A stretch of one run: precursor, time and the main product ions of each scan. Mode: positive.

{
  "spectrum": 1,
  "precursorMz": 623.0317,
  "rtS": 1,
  "MZ": [289.930,331.943,333.939,351.951,353.945,373.956,393.963,413.970,415.966,455.983,457.978,475.989,477.985,478.982,540.004,541.006,558.015,623.032],
  "intensity": [5,10,4,7,4,4,18,13,11,16,5,17,33,4,84,10,26,100]
}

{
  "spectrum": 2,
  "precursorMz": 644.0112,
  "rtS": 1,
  "MZ": [538.010,562.012,582.012,602.021,603.029,607.002,622.025,644.012],
  "intensity": [2,2,4,32,5,3,8,100]
}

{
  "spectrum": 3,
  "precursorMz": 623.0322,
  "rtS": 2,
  "MZ": [269.923,289.931,331.942,351.950,393.964,413.970,415.965,455.982,457.979,475.990,477.985,540.004,541.005,558.014,623.032],
  "intensity": [3,6,8,7,19,11,11,15,4,17,30,83,8,26,100]
}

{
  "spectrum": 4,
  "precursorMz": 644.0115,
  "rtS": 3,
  "MZ": [311.936,498.936,517.993,542.011,562.006,582.026,583.039,602.021,603.022,619.998,622.030,637.973,644.010],
  "intensity": [5,5,6,4,6,5,5,48,8,4,14,6,100]
}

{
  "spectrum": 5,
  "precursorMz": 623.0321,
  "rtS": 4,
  "MZ": [287.935,289.931,290.914,331.943,351.950,393.963,413.971,415.966,455.983,457.980,475.991,477.985,540.005,541.007,558.015,623.032],
  "intensity": [4,6,4,9,7,16,10,10,14,5,18,30,82,10,25,100]
}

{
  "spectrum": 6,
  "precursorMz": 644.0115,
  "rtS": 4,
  "MZ": [358.790,517.997,582.015,602.022,603.021,622.036,623.042,640.973,644.010],
  "intensity": [4,4,4,42,9,10,4,4,100]
}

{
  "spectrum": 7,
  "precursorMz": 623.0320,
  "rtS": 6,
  "MZ": [289.931,331.943,351.951,353.945,373.955,393.963,413.970,415.967,455.982,457.977,475.990,477.985,540.004,541.006,558.015,623.031],
  "intensity": [5,10,8,4,4,19,13,11,15,5,17,33,83,10,28,100]
}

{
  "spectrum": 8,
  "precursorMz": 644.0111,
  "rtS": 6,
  "MZ": [250.921,453.855,472.939,517.997,540.007,562.014,582.014,602.026,604.026,615.599,622.027,637.971,644.008],
  "intensity": [4,5,5,4,5,3,6,34,4,4,10,3,100]
}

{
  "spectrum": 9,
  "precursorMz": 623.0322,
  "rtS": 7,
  "MZ": [269.922,289.929,290.915,331.943,351.951,393.963,413.971,415.968,455.983,457.977,475.990,477.985,478.982,540.004,541.006,558.015,623.031],
  "intensity": [4,5,4,9,7,17,11,12,16,5,18,30,4,85,10,27,100]
}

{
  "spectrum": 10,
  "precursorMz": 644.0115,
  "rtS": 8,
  "MZ": [327.186,344.857,393.960,424.817,518.005,540.018,541.993,582.008,602.025,603.023,622.033,637.971,638.973,644.011],
  "intensity": [4,4,5,4,4,3,7,5,46,9,8,5,4,100]
}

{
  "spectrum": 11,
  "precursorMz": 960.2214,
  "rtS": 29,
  "MZ": [339.182,340.188,341.155,341.199,342.205,343.212,357.193,358.195,622.031,644.011,645.016],
  "intensity": [52,21,4,31,3,3,16,7,6,100,24]
}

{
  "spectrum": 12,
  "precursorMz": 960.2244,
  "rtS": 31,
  "MZ": [288.905,339.183,340.187,341.198,342.198,343.222,357.191,622.023,623.023,644.010,645.017,646.012,729.157],
  "intensity": [4,60,11,38,11,4,17,6,5,100,14,4,4]
}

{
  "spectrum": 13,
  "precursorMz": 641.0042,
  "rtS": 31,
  "MZ": [364.885,517.994,540.005,602.020,603.032,622.031,639.154,641.013],
  "intensity": [7,7,9,100,12,9,9,10]
}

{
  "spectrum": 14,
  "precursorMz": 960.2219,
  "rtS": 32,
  "MZ": [158.940,226.936,339.183,340.187,341.200,343.208,357.194,549.377,622.036,644.010,645.013],
  "intensity": [5,3,70,19,28,4,10,3,4,100,14]
}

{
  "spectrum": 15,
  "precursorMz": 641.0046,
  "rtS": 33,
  "MZ": [485.813,528.820,540.012,602.024,603.021,604.033,622.028,641.001],
  "intensity": [17,12,11,100,25,9,9,18]
}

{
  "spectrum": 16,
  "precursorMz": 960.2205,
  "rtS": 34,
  "MZ": [226.933,339.181,340.190,341.198,342.203,343.215,357.194,358.191,589.797,622.029,644.011,645.016,646.021],
  "intensity": [3,56,11,32,8,4,16,4,3,10,100,12,5]
}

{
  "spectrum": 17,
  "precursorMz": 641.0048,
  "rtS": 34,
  "MZ": [325.204,370.872,477.981,494.774,495.883,582.026,602.023,603.037,622.027,641.000],
  "intensity": [5,5,6,6,5,6,100,6,14,9]
}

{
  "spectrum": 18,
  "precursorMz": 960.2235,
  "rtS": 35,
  "MZ": [90.943,158.938,339.183,340.187,341.199,342.195,357.191,358.196,562.996,622.030,644.011,645.015],
  "intensity": [4,3,63,8,19,5,6,3,3,3,100,16]
}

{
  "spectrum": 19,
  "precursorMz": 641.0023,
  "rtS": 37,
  "MZ": [455.981,500.409,538.016,582.007,602.024,622.022,637.983],
  "intensity": [8,7,11,9,100,8,7]
}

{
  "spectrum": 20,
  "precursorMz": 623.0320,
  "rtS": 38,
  "MZ": [289.931,291.925,331.943,351.950,353.945,393.963,395.959,413.970,415.966,455.982,457.979,475.989,477.985,478.980,540.004,541.005,558.015,623.032],
  "intensity": [5,4,10,6,4,16,4,9,12,14,6,18,32,4,82,9,28,100]
}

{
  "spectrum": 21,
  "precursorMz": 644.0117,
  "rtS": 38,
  "MZ": [312.175,480.844,562.024,582.024,602.025,604.016,622.032,644.012],
  "intensity": [4,4,5,5,35,4,5,100]
}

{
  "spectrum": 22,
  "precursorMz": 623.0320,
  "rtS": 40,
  "MZ": [269.922,287.935,289.930,291.926,331.943,333.938,351.950,353.946,373.956,393.963,413.971,415.966,455.983,457.981,475.990,477.985,540.004,541.007,558.015,623.032],
  "intensity": [4,4,5,4,8,4,7,4,4,17,11,11,14,6,19,31,84,10,28,100]
}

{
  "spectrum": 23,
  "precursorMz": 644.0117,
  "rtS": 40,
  "MZ": [325.203,327.211,517.995,540.006,602.020,603.022,622.025,644.011],
  "intensity": [4,4,5,5,46,7,8,100]
}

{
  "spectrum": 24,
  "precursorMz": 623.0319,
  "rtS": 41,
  "MZ": [289.930,331.943,351.951,353.945,373.957,393.963,413.970,415.966,455.983,457.979,475.990,477.985,478.983,540.004,541.007,558.015,623.032],
  "intensity": [4,8,6,3,4,17,11,11,16,4,16,29,4,79,9,25,100]
}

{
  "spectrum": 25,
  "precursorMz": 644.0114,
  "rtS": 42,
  "MZ": [325.203,357.784,519.996,562.028,582.011,602.018,603.035,622.032,637.965,644.012],
  "intensity": [5,3,4,4,5,38,4,8,4,100]
}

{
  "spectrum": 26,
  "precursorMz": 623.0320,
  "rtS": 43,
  "MZ": [125.963,269.922,287.934,289.930,290.914,331.943,351.950,353.945,373.958,393.963,413.970,415.967,455.983,457.979,475.990,477.985,478.985,540.004,541.007,558.014,623.032],
  "intensity": [4,4,4,5,4,12,7,5,4,21,12,13,17,5,20,33,4,84,9,29,100]
}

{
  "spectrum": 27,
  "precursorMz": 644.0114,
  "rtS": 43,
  "MZ": [434.754,548.658,562.007,582.003,599.965,602.026,603.025,622.044,639.968,644.011],
  "intensity": [3,3,3,6,3,45,6,5,4,100]
}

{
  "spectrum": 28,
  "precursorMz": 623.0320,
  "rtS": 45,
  "MZ": [289.930,290.915,291.927,329.949,331.943,351.951,393.963,413.971,415.966,455.982,457.978,475.990,477.986,478.982,540.004,541.007,558.014,623.032],
  "intensity": [5,4,4,4,8,7,18,11,11,14,6,18,29,4,85,11,26,100]
}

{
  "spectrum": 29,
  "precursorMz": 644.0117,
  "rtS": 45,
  "MZ": [288.915,327.218,466.147,517.995,520.342,562.012,602.022,603.023,622.040,644.012],
  "intensity": [4,9,4,7,4,9,54,9,10,100]
}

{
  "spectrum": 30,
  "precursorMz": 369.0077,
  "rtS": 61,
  "MZ": [100.940,194.927,207.931,242.917,246.902,250.923,250.990,266.913,285.969,297.975,309.942,353.943],
  "intensity": [77,75,86,69,100,84,77,67,71,98,86,63]
}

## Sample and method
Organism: Cyanobacteria
Instrument: maXis
Preparation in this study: Extracts and SPE fractions; UltiMate 3000 UPLC, Kinetex 1.7 um C18 column (50x2.1 mm), maXis Impact HD Q-TOF with ESI, Bruker.
Method: C18 reversed phase, ESI, maXis Q-TOF
Title: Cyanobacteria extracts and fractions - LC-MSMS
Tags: Cyanobacteria
